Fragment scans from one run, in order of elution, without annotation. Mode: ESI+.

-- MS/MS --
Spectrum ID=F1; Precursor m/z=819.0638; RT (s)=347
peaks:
129.102, Intensität 100;
120.080, Intensität 60;
136.075, Intensität 58;
318.165, Intensität 43;
199.104, Intensität 42;
315.165, Intensität 37;
240.130, Intensität 25;
226.118, Intensität 25;
104.051, Intensität 25;
226.152, Intensität 24;
171.113, Intensität 23;
215.136, Intensität 22;
301.151, Intensität 20;
110.072, Intensität 20

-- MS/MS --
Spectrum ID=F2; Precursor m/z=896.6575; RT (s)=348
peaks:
129.101, Intensität 100;
120.080, Intensität 32;
136.075, Intensität 31;
643.359, Intensität 30;
315.167, Intensität 29;
227.175, Intensität 23;
240.135, Intensität 22;
643.858, Intensität 21;
600.298, Intensität 19;
226.117, Intensität 17;
243.143, Intensität 15;
258.148, Intensität 14;
226.154, Intensität 13;
201.121, Intensität 13

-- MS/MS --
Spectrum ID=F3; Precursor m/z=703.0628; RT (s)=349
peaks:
129.102, Intensität 100;
173.128, Intensität 92;
120.082, Intensität 83;
201.121, Intensität 78;
288.201, Intensität 55;
272.161, Intensität 39;
283.141, Intensität 38;
132.100, Intensität 38;
213.087, Intensität 35;
183.149, Intensität 34;
136.074, Intensität 32;
217.082, Intensität 32;
119.051, Intensität 27;
343.196, Intensität 27

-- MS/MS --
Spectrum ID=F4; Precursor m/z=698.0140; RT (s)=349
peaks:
251.121, Intensität 100;
120.079, Intensität 97;
206.098, Intensität 80;
129.102, Intensität 61;
104.051, Intensität 55;
136.075, Intensität 55;
199.111, Intensität 42;
110.071, Intensität 41;
235.117, Intensität 37;
279.113, Intensität 32;
169.133, Intensität 31;
115.085, Intensität 28;
252.125, Intensität 24;
257.139, Intensität 24

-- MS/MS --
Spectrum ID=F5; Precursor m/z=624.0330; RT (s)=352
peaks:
622.029, Intensität 100;
540.005, Intensität 12;
477.988, Intensität 6;
558.015, Intensität 5;
475.993, Intensität 4;
393.970, Intensität 3;
455.986, Intensität 3

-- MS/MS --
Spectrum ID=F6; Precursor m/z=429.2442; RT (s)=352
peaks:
429.246, Intensität 100;
343.200, Intensität 11;
77.098, Intensität 8;
269.082, Intensität 8;
223.092, Intensität 8;
159.088, Intensität 8;
377.838, Intensität 8;
230.081, Intensität 8;
157.028, Intensität 8;
177.108, Intensität 7;
205.041, Intensität 7;
273.095, Intensität 7;
322.917, Intensität 7;
135.068, Intensität 7

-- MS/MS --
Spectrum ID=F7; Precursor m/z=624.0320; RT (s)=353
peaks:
622.029, Intensität 100;
540.006, Intensität 13;
477.988, Intensität 5;
558.015, Intensität 4;
393.970, Intensität 3;
475.993, Intensität 3

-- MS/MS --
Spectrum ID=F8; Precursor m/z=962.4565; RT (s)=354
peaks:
120.080, Intensität 100;
374.164, Intensität 83;
129.101, Intensität 54;
242.112, Intensität 33;
627.308, Intensität 32;
136.073, Intensität 29;
297.154, Intensität 27;
341.182, Intensität 27;
243.132, Intensität 25;
199.111, Intensität 24;
185.091, Intensität 24;
413.207, Intensität 24;
240.136, Intensität 22;
541.262, Intensität 22

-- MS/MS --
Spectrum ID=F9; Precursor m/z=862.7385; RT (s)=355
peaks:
120.080, Intensität 100;
129.102, Intensität 94;
136.076, Intensität 52;
159.089, Intensität 36;
226.117, Intensität 36;
110.071, Intensität 30;
283.140, Intensität 28;
148.059, Intensität 27;
169.096, Intensität 26;
240.135, Intensität 25;
201.122, Intensität 24;
244.130, Intensität 24;
272.128, Intensität 23;
298.174, Intensität 23

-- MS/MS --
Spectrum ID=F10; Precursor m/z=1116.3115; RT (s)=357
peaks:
129.102, Intensität 100;
159.090, Intensität 68;
350.170, Intensität 61;
120.079, Intensität 51;
110.071, Intensität 42;
136.074, Intensität 35;
169.096, Intensität 34;
143.116, Intensität 33;
212.102, Intensität 32;
138.056, Intensität 32;
243.132, Intensität 30;
773.356, Intensität 30;
351.169, Intensität 28;
295.181, Intensität 27

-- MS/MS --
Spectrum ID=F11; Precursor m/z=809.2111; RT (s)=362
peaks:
217.136, Intensität 100;
120.079, Intensität 92;
129.102, Intensität 84;
245.130, Intensität 59;
136.074, Intensität 57;
110.071, Intensität 44;
159.088, Intensität 37;
227.101, Intensität 33;
172.113, Intensität 30;
219.135, Intensität 26;
763.405, Intensität 25;
246.130, Intensität 24;
104.052, Intensität 24;
651.327, Intensität 24

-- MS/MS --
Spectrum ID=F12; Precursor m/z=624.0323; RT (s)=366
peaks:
622.029, Intensität 100;
540.005, Intensität 12;
477.989, Intensität 5;
558.016, Intensität 4;
393.970, Intensität 3;
475.993, Intensität 3

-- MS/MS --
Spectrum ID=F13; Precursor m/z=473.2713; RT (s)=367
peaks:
473.270, Intensität 100;
415.265, Intensität 20;
471.318, Intensität 13;
107.022, Intensität 12;
168.004, Intensität 12;
126.973, Intensität 11;
337.279, Intensität 11;
355.228, Intensität 10;
397.959, Intensität 10;
331.123, Intensität 10;
428.218, Intensität 10;
137.127, Intensität 10;
215.075, Intensität 10;
233.201, Intensität 10

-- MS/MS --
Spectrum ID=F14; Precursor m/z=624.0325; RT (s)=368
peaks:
622.029, Intensität 100;
540.005, Intensität 13;
477.988, Intensität 6;
558.015, Intensität 4;
393.970, Intensität 4;
475.992, Intensität 3;
455.986, Intensität 3

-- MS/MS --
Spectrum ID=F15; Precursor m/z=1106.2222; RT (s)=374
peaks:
326.241, Intensität 100;
227.174, Intensität 93;
425.310, Intensität 53;
129.102, Intensität 42;
199.180, Intensität 41;
244.164, Intensität 30;
110.073, Intensität 29;
136.074, Intensität 23;
200.183, Intensität 22;
928.455, Intensität 22;
475.293, Intensität 21;
589.374, Intensität 20;
588.373, Intensität 20;
415.228, Intensität 20

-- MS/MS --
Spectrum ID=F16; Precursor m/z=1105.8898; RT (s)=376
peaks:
129.101, Intensität 100;
227.174, Intensität 99;
326.244, Intensität 71;
120.080, Intensität 46;
110.072, Intensität 35;
425.311, Intensität 35;
201.126, Intensität 31;
887.510, Intensität 30;
588.366, Intensität 30;
136.075, Intensität 26;
168.066, Intensität 26;
199.180, Intensität 26;
199.141, Intensität 25;
138.054, Intensität 24

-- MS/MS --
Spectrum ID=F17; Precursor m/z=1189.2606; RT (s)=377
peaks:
129.102, Intensität 100;
136.075, Intensität 73;
120.080, Intensität 57;
581.238, Intensität 50;
243.133, Intensität 47;
204.086, Intensität 45;
261.163, Intensität 34;
215.137, Intensität 34;
228.130, Intensität 32;
228.169, Intensität 31;
130.104, Intensität 29;
197.130, Intensität 28;
375.171, Intensität 25;
373.197, Intensität 25

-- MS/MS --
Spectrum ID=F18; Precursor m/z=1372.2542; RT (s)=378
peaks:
376.167, Intensität 100;
201.105, Intensität 95;
229.099, Intensität 94;
489.250, Intensität 68;
341.144, Intensität 48;
110.071, Intensität 37;
120.080, Intensität 37;
153.102, Intensität 36;
461.258, Intensität 36;
129.102, Intensität 31;
754.899, Intensität 30;
454.228, Intensität 29;
377.169, Intensität 26;
358.167, Intensität 25

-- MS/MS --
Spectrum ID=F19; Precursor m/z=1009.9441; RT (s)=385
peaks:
129.102, Intensität 100;
120.080, Intensität 59;
159.092, Intensität 22;
136.074, Intensität 21;
603.386, Intensität 19;
227.175, Intensität 17;
197.128, Intensität 13;
240.136, Intensität 13;
110.072, Intensität 12;
230.149, Intensität 12;
323.170, Intensität 12;
185.094, Intensität 12;
215.140, Intensität 12;
242.151, Intensität 11

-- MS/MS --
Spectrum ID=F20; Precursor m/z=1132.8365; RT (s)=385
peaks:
129.101, Intensität 100;
120.082, Intensität 49;
136.075, Intensität 39;
102.053, Intensität 30;
130.104, Intensität 27;
341.182, Intensität 21;
860.128, Intensität 20;
242.149, Intensität 19;
234.107, Intensität 18;
371.164, Intensität 18;
183.113, Intensität 17;
603.374, Intensität 17;
217.084, Intensität 17;
816.516, Intensität 16

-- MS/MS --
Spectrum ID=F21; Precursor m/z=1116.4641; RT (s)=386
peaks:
129.102, Intensität 100;
120.081, Intensität 55;
603.381, Intensität 16;
230.149, Intensität 16;
257.197, Intensität 16;
815.529, Intensität 15;
475.287, Intensität 15;
574.317, Intensität 14;
234.108, Intensität 14;
702.448, Intensität 13;
323.170, Intensität 12;
487.289, Intensität 11;
860.791, Intensität 11;
860.459, Intensität 10

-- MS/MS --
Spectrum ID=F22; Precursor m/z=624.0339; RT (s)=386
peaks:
622.030, Intensität 100;
540.006, Intensität 11;
477.989, Intensität 5;
558.016, Intensität 4;
393.970, Intensität 3

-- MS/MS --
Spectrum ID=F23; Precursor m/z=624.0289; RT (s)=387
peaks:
622.027, Intensität 100;
540.003, Intensität 12;
477.985, Intensität 5;
558.013, Intensität 4;
393.968, Intensität 3

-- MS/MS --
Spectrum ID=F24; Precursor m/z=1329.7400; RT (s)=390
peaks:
120.082, Intensität 100;
136.076, Intensität 86;
129.104, Intensität 77;
284.127, Intensität 75;
189.124, Intensität 45;
231.100, Intensität 32;
132.104, Intensität 32;
684.872, Intensität 30;
285.132, Intensität 30;
912.825, Intensität 29;
201.125, Intensität 27;
730.900, Intensität 26;
731.158, Intensität 24;
110.071, Intensität 22

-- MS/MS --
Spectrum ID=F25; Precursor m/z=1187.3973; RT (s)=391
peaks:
129.103, Intensität 100;
120.082, Intensität 96;
136.077, Intensität 54;
284.129, Intensität 51;
110.072, Intensität 41;
189.125, Intensität 34;
684.870, Intensität 29;
200.104, Intensität 24;
219.115, Intensität 22;
203.105, Intensität 22;
656.857, Intensität 20;
656.594, Intensität 20;
143.120, Intensität 19;
101.073, Intensität 18

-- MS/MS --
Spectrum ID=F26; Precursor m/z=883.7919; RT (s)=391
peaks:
120.082, Intensität 100;
129.104, Intensität 61;
716.451, Intensität 36;
216.100, Intensität 35;
823.518, Intensität 29;
716.951, Intensität 29;
824.020, Intensität 28;
259.109, Intensität 28;
187.146, Intensität 21;
356.147, Intensität 20;
187.074, Intensität 19;
286.143, Intensität 19;
772.994, Intensität 18;
173.129, Intensität 17

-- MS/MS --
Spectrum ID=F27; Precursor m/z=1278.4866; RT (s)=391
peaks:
129.104, Intensität 100;
120.082, Intensität 96;
284.127, Intensität 62;
136.077, Intensität 53;
110.073, Intensität 52;
684.866, Intensität 45;
189.125, Intensität 44;
143.119, Intensität 39;
121.083, Intensität 29;
201.125, Intensität 28;
240.100, Intensität 28;
649.605, Intensität 27;
974.201, Intensität 27;
219.114, Intensität 27

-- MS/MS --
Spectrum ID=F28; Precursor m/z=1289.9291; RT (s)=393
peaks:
129.105, Intensität 100;
120.082, Intensität 89;
284.124, Intensität 74;
136.077, Intensität 73;
102.056, Intensität 44;
233.064, Intensität 37;
483.328, Intensität 35;
110.073, Intensität 33;
200.139, Intensität 33;
730.899, Intensität 33;
103.056, Intensität 30;
824.017, Intensität 30;
698.748, Intensität 29;
731.151, Intensität 29

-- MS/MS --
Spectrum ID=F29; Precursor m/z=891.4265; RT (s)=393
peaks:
120.082, Intensität 100;
129.104, Intensität 71;
216.101, Intensität 34;
259.110, Intensität 29;
356.150, Intensität 24;
173.129, Intensität 23;
716.456, Intensität 22;
187.071, Intensität 22;
201.126, Intensität 21;
157.099, Intensität 20;
136.077, Intensität 19;
317.148, Intensität 17;
824.023, Intensität 17;
110.073, Intensität 16

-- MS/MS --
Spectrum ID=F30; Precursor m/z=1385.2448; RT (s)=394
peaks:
136.077, Intensität 100;
120.083, Intensität 89;
284.129, Intensität 83;
129.104, Intensität 55;
912.839, Intensität 45;
189.127, Intensität 45;
201.126, Intensität 28;
684.880, Intensität 25;
242.153, Intensität 25;
277.164, Intensität 24;
132.105, Intensität 22;
240.103, Intensität 22;
285.128, Intensität 22;
249.167, Intensität 21

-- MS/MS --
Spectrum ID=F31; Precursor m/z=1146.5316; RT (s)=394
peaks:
129.104, Intensität 100;
120.083, Intensität 88;
136.077, Intensität 87;
110.073, Intensität 56;
284.129, Intensität 56;
226.159, Intensität 35;
684.865, Intensität 34;
189.126, Intensität 32;
249.164, Intensität 32;
369.216, Intensität 27;
685.121, Intensität 24;
685.372, Intensität 24;
656.605, Intensität 23;
231.103, Intensität 23

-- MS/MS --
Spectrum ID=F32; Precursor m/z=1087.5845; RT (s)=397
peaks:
120.081, Intensität 100;
129.102, Intensität 95;
823.509, Intensität 43;
716.439, Intensität 39;
216.098, Intensität 33;
259.104, Intensität 32;
1047.598, Intensität 31;
840.382, Intensität 30;
824.005, Intensität 28;
889.529, Intensität 28;
630.420, Intensität 27;
716.946, Intensität 27;
996.569, Intensität 25;
136.076, Intensität 24

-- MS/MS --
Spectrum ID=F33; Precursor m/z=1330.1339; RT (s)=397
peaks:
120.080, Intensität 100;
284.124, Intensität 92;
129.102, Intensität 68;
136.076, Intensität 59;
189.123, Intensität 58;
110.071, Intensität 46;
684.863, Intensität 36;
132.102, Intensität 30;
974.180, Intensität 28;
912.811, Intensität 27;
631.833, Intensität 27;
677.859, Intensität 26;
143.118, Intensität 24;
731.137, Intensität 24

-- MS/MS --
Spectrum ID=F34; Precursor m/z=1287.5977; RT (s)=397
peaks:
120.081, Intensität 100;
129.102, Intensität 91;
284.124, Intensität 65;
136.075, Intensität 57;
189.122, Intensität 38;
110.071, Intensität 38;
191.117, Intensität 30;
656.843, Intensität 25;
185.090, Intensität 24;
875.127, Intensität 24;
219.110, Intensität 22;
684.607, Intensität 21;
132.102, Intensität 20;
996.576, Intensität 19

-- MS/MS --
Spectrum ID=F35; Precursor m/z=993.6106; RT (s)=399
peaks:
129.103, Intensität 100;
136.076, Intensität 87;
159.092, Intensität 70;
120.082, Intensität 48;
110.072, Intensität 42;
812.773, Intensität 35;
132.079, Intensität 35;
213.088, Intensität 34;
157.099, Intensität 32;
812.440, Intensität 28;
813.095, Intensität 27;
813.457, Intensität 25;
298.180, Intensität 25;
201.122, Intensität 25

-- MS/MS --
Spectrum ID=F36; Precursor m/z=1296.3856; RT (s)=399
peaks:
284.126, Intensität 100;
136.077, Intensität 89;
120.083, Intensität 72;
129.103, Intensität 65;
143.119, Intensität 63;
189.124, Intensität 57;
631.833, Intensität 55;
397.210, Intensität 50;
684.874, Intensität 49;
730.900, Intensität 40;
685.117, Intensität 39;
730.648, Intensität 38;
363.170, Intensität 35;
231.123, Intensität 34

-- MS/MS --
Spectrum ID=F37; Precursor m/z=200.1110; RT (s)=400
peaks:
109.054, Intensität 100;
200.110, Intensität 36;
106.067, Intensität 15;
108.048, Intensität 14;
185.089, Intensität 13;
107.075, Intensität 13;
110.058, Intensität 12;
108.078, Intensität 7;
114.953, Intensität 7;
198.097, Intensität 6;
167.077, Intensität 5;
129.068, Intensität 4;
85.943, Intensität 4;
119.016, Intensität 4

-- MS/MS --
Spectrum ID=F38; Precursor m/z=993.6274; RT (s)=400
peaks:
129.106, Intensität 100;
159.095, Intensität 75;
500.245, Intensität 44;
136.079, Intensität 39;
812.786, Intensität 38;
173.132, Intensität 33;
120.083, Intensität 30;
183.152, Intensität 29;
812.451, Intensität 29;
185.096, Intensität 28;
110.073, Intensität 27;
130.068, Intensität 22;
157.102, Intensität 21;
201.090, Intensität 20

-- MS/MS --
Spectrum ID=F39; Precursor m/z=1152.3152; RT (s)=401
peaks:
129.104, Intensität 100;
120.083, Intensität 80;
136.079, Intensität 64;
110.072, Intensität 54;
284.130, Intensität 47;
201.127, Intensität 40;
102.057, Intensität 33;
159.096, Intensität 33;
183.154, Intensität 28;
812.779, Intensität 25;
685.377, Intensität 24;
201.093, Intensität 24;
185.096, Intensität 23;
685.132, Intensität 22

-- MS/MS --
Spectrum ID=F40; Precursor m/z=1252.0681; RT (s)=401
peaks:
129.104, Intensität 100;
120.083, Intensität 80;
136.079, Intensität 75;
189.127, Intensität 55;
110.074, Intensität 39;
284.131, Intensität 39;
266.167, Intensität 33;
200.110, Intensität 29;
226.124, Intensität 28;
656.355, Intensität 25;
656.598, Intensität 25;
159.095, Intensität 24;
183.154, Intensität 23;
185.095, Intensität 22

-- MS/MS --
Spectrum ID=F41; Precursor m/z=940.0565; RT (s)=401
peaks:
120.083, Intensität 100;
129.105, Intensität 87;
216.101, Intensität 39;
716.959, Intensität 35;
136.078, Intensität 33;
823.526, Intensität 29;
186.126, Intensität 28;
824.031, Intensität 27;
259.114, Intensität 25;
716.460, Intensität 23;
102.057, Intensität 21;
242.154, Intensität 21;
173.132, Intensität 19;
213.092, Intensität 19

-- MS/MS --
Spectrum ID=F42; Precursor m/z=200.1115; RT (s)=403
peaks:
109.055, Intensität 100;
200.113, Intensität 63;
149.026, Intensität 41;
106.069, Intensität 23;
121.029, Intensität 15;
167.078, Intensität 15;
165.071, Intensität 11;
93.037, Intensität 10;
167.023, Intensität 10;
109.964, Intensität 9;
153.074, Intensität 9;
104.025, Intensität 9;
113.968, Intensität 9;
154.072, Intensität 9

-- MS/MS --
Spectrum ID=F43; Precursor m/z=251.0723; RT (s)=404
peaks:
149.022, Intensität 100;
186.004, Intensität 26;
166.975, Intensität 22;
102.994, Intensität 21;
130.008, Intensität 18;
139.013, Intensität 17;
121.028, Intensität 17;
184.990, Intensität 15;
149.998, Intensität 14;
225.038, Intensität 14;
204.010, Intensität 14;
163.008, Intensität 13;
193.840, Intensität 12;
178.986, Intensität 11

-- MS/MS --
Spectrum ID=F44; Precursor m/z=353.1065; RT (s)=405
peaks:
195.008, Intensität 100;
186.002, Intensität 62;
204.014, Intensität 47;
176.999, Intensität 30;
149.020, Intensität 22;
223.039, Intensität 18;
130.007, Intensität 16;
209.021, Intensität 14;
121.002, Intensität 12;
167.993, Intensität 10;
269.027, Intensität 9;
191.018, Intensität 9;
251.018, Intensität 9;
111.997, Intensität 8

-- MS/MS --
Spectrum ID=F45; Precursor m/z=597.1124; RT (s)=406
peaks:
299.054, Intensität 100;
281.044, Intensität 81;
317.066, Intensität 26;
393.036, Intensität 22;
300.054, Intensität 19;
233.009, Intensität 16;
269.027, Intensität 14;
251.017, Intensität 12;
223.153, Intensität 10;
282.049, Intensität 10;
372.160, Intensität 9;
129.097, Intensität 9;
411.050, Intensität 9;
375.030, Intensität 8

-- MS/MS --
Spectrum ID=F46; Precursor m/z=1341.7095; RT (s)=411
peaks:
120.080, Intensität 100;
136.074, Intensität 74;
284.123, Intensität 69;
129.102, Intensität 62;
189.123, Intensität 40;
240.097, Intensität 37;
226.122, Intensität 35;
191.120, Intensität 34;
603.795, Intensität 33;
143.116, Intensität 29;
219.110, Intensität 29;
684.865, Intensität 28;
632.076, Intensität 28;
231.123, Intensität 28

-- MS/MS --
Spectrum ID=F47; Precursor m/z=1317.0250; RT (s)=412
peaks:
136.075, Intensität 100;
129.102, Intensität 84;
120.079, Intensität 76;
110.070, Intensität 50;
191.117, Intensität 39;
152.055, Intensität 36;
284.123, Intensität 34;
684.861, Intensität 32;
730.638, Intensität 29;
656.856, Intensität 27;
132.102, Intensität 26;
143.115, Intensität 26;
211.145, Intensität 26;
730.897, Intensität 26

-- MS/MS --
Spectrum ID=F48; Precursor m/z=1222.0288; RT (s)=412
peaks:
129.102, Intensität 100;
284.122, Intensität 98;
120.081, Intensität 66;
110.071, Intensität 54;
201.125, Intensität 53;
189.123, Intensität 52;
136.077, Intensität 46;
645.078, Intensität 41;
211.142, Intensität 40;
244.090, Intensität 40;
143.119, Intensität 38;
203.103, Intensität 37;
632.074, Intensität 37;
237.128, Intensität 35

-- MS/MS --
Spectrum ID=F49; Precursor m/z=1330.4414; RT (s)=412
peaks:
136.075, Intensität 100;
129.103, Intensität 94;
284.123, Intensität 76;
141.101, Intensität 54;
189.121, Intensität 52;
120.079, Intensität 47;
656.836, Intensität 46;
201.122, Intensität 42;
143.118, Intensität 38;
684.852, Intensität 38;
240.101, Intensität 37;
369.211, Intensität 37;
110.071, Intensität 34;
245.074, Intensität 33

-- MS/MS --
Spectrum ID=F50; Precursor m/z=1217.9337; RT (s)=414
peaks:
120.079, Intensität 100;
129.101, Intensität 78;
136.076, Intensität 56;
284.124, Intensität 53;
684.860, Intensität 42;
189.124, Intensität 41;
240.100, Intensität 37;
110.071, Intensität 37;
185.093, Intensität 35;
798.405, Intensität 32;
143.116, Intensität 27;
244.092, Intensität 26;
191.116, Intensität 26;
211.142, Intensität 25

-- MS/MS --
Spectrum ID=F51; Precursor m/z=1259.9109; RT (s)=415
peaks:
120.079, Intensität 100;
129.100, Intensität 55;
136.073, Intensität 43;
110.070, Intensität 36;
189.120, Intensität 28;
875.124, Intensität 27;
284.121, Intensität 26;
159.089, Intensität 25;
656.576, Intensität 22;
631.816, Intensität 21;
226.113, Intensität 20;
132.099, Intensität 20;
245.124, Intensität 20;
684.612, Intensität 20

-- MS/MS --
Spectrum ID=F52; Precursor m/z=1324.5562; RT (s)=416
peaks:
120.078, Intensität 100;
284.122, Intensität 74;
129.100, Intensität 69;
136.074, Intensität 67;
152.055, Intensität 47;
684.603, Intensität 43;
245.076, Intensität 37;
189.121, Intensität 37;
231.097, Intensität 36;
837.748, Intensität 36;
219.149, Intensität 35;
1294.125, Intensität 33;
203.101, Intensität 32;
913.139, Intensität 31

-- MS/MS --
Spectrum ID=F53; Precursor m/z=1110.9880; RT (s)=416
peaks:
129.099, Intensität 100;
120.078, Intensität 66;
136.073, Intensität 61;
185.126, Intensität 36;
204.083, Intensität 35;
187.142, Intensität 32;
169.094, Intensität 30;
244.095, Intensität 29;
110.070, Intensität 29;
226.117, Intensität 28;
227.098, Intensität 27;
405.214, Intensität 25;
442.217, Intensität 25;
457.224, Intensität 25

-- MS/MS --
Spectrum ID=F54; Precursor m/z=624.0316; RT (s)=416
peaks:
622.028, Intensität 100;
540.003, Intensität 12;
477.987, Intensität 5;
558.014, Intensität 4;
393.969, Intensität 3

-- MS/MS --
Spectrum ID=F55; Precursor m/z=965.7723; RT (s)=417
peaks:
129.102, Intensität 100;
110.070, Intensität 86;
120.080, Intensität 58;
136.074, Intensität 52;
209.102, Intensität 40;
138.056, Intensität 32;
201.122, Intensität 32;
159.089, Intensität 29;
217.137, Intensität 28;
242.114, Intensität 27;
244.087, Intensität 25;
284.129, Intensität 25;
215.136, Intensität 25;
277.120, Intensität 24

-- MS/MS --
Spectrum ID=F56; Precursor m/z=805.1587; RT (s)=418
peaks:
129.101, Intensität 100;
159.090, Intensität 89;
120.080, Intensität 70;
136.075, Intensität 37;
130.064, Intensität 31;
110.071, Intensität 22;
213.085, Intensität 21;
201.122, Intensität 19;
141.102, Intensität 17;
169.133, Intensität 17;
160.094, Intensität 17;
254.148, Intensität 16;
155.080, Intensität 16;
186.123, Intensität 16

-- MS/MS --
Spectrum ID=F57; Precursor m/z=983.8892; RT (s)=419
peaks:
129.101, Intensität 100;
120.079, Intensität 88;
159.090, Intensität 75;
136.075, Intensität 51;
213.085, Intensität 42;
186.123, Intensität 29;
244.091, Intensität 29;
185.128, Intensität 26;
130.064, Intensität 24;
216.096, Intensität 24;
673.355, Intensität 24;
894.478, Intensität 23;
197.126, Intensität 23;
297.152, Intensität 23

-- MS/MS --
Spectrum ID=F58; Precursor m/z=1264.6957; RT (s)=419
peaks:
129.101, Intensität 100;
120.079, Intensität 57;
136.076, Intensität 42;
258.121, Intensität 42;
203.083, Intensität 33;
514.212, Intensität 31;
110.072, Intensität 27;
141.101, Intensität 26;
496.203, Intensität 25;
460.250, Intensität 22;
226.152, Intensität 22;
213.084, Intensität 22;
515.211, Intensität 21;
266.155, Intensität 21

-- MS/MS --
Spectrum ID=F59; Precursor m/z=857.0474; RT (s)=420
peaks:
129.100, Intensität 100;
159.089, Intensität 89;
120.079, Intensität 72;
136.074, Intensität 47;
130.063, Intensität 30;
185.126, Intensität 23;
213.085, Intensität 19;
197.126, Intensität 19;
155.079, Intensität 18;
258.119, Intensität 17;
228.131, Intensität 17;
427.176, Intensität 15;
286.117, Intensität 14;
185.162, Intensität 14

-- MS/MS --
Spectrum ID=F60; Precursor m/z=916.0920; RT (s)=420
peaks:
129.100, Intensität 100;
159.089, Intensität 98;
120.079, Intensität 52;
136.074, Intensität 42;
213.084, Intensität 28;
169.131, Intensität 22;
284.120, Intensität 16;
484.194, Intensität 15;
185.124, Intensität 15;
197.125, Intensität 15;
173.090, Intensität 14;
427.177, Intensität 14;
894.475, Intensität 14;
130.064, Intensität 14

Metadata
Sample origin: Homo sapiens
MS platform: maXis
Method: aqueous extract, maXis
Material: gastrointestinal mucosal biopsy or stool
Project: Human dataset
Tags: Human, Gastrointestinal tract
Repository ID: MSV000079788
